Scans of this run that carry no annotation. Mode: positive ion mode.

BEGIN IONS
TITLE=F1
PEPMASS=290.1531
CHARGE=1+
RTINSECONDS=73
246.0983 40
245.0951 9
228.0875 4
182.1007 100
181.0970 49
END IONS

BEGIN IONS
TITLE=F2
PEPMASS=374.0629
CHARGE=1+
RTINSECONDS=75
316.0371 5
252.9962 16
250.9990 8
208.0198 5
183.8134 5
176.9886 14
174.9920 21
150.1118 5
132.1371 5
132.1023 8
98.9846 100
90.9772 11
87.8997 4
END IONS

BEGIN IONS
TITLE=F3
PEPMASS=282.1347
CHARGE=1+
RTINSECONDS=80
282.1355 70
253.8803 5
245.0123 4
237.0752 6
218.0093 5
200.0005 4
193.0501 17
156.0111 4
150.0774 100
149.0234 88
90.9772 49
END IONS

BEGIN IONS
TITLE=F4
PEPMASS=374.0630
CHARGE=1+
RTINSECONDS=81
329.0056 7
306.3650 8
252.9971 14
210.8486 5
176.9889 15
174.9926 23
132.1027 5
98.9845 100
90.9770 11
END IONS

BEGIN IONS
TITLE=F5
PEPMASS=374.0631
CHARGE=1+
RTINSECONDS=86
329.0077 9
327.8705 5
315.8363 4
252.9983 12
251.0003 12
215.0074 5
176.9898 12
174.9921 32
132.1023 9
126.9286 5
123.9954 6
121.9964 5
98.9846 100
90.9776 12
END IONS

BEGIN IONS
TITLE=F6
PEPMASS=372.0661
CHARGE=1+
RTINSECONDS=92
327.0074 11
325.8748 4
306.3457 4
251.0002 19
226.8686 4
174.9920 38
129.0544 5
98.9846 100
90.9770 6
END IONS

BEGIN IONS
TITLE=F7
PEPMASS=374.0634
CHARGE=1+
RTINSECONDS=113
329.0048 12
327.8730 6
281.0591 5
252.9978 10
251.0000 7
176.9897 13
174.9922 22
98.9846 100
90.9777 13
END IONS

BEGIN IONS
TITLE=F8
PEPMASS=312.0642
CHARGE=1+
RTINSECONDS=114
306.3827 5
289.0799 6
289.0480 100
271.0369 27
267.0850 3
265.9146 3
261.0536 18
247.9038 4
245.0582 67
243.0430 29
241.0262 4
227.0470 33
204.9901 6
186.9797 5
170.9842 3
153.1022 3
146.8483 3
102.0918 9
END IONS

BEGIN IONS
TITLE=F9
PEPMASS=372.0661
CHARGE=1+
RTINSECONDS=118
327.0085 8
325.8720 5
319.3680 4
303.9880 5
250.9997 23
217.9894 5
174.9920 39
98.9846 100
90.9773 4
END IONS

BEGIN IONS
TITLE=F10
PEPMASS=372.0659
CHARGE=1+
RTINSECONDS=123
327.0075 8
325.8733 6
308.9024 6
306.3649 6
294.9564 6
250.9991 27
218.1700 5
202.1760 5
174.9920 49
129.0540 6
111.0445 9
98.9845 100
90.9771 6
END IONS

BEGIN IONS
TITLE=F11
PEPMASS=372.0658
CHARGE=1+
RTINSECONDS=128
327.0085 9
325.8740 4
306.3763 6
250.9999 19
239.2531 5
174.9920 30
101.8776 4
98.9846 100
90.9774 7
END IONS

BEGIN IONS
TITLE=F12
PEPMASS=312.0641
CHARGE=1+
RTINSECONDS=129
306.3665 4
289.0797 5
289.0480 100
271.0367 26
265.9163 3
261.0530 16
247.9053 5
245.0582 63
243.0425 25
241.0273 8
227.0477 28
204.9910 6
188.9955 3
186.9796 5
186.0230 4
173.0014 3
156.9699 5
102.0919 4
END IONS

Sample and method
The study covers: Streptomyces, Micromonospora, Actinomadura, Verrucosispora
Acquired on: Q Exactive
Material: bacterial culture crude extract
Medium: medium A1
Method: Q Exactive, C18, positive mode
Time: 7 days
Extract: ethyl acetate
Strain: PTE-006
Study: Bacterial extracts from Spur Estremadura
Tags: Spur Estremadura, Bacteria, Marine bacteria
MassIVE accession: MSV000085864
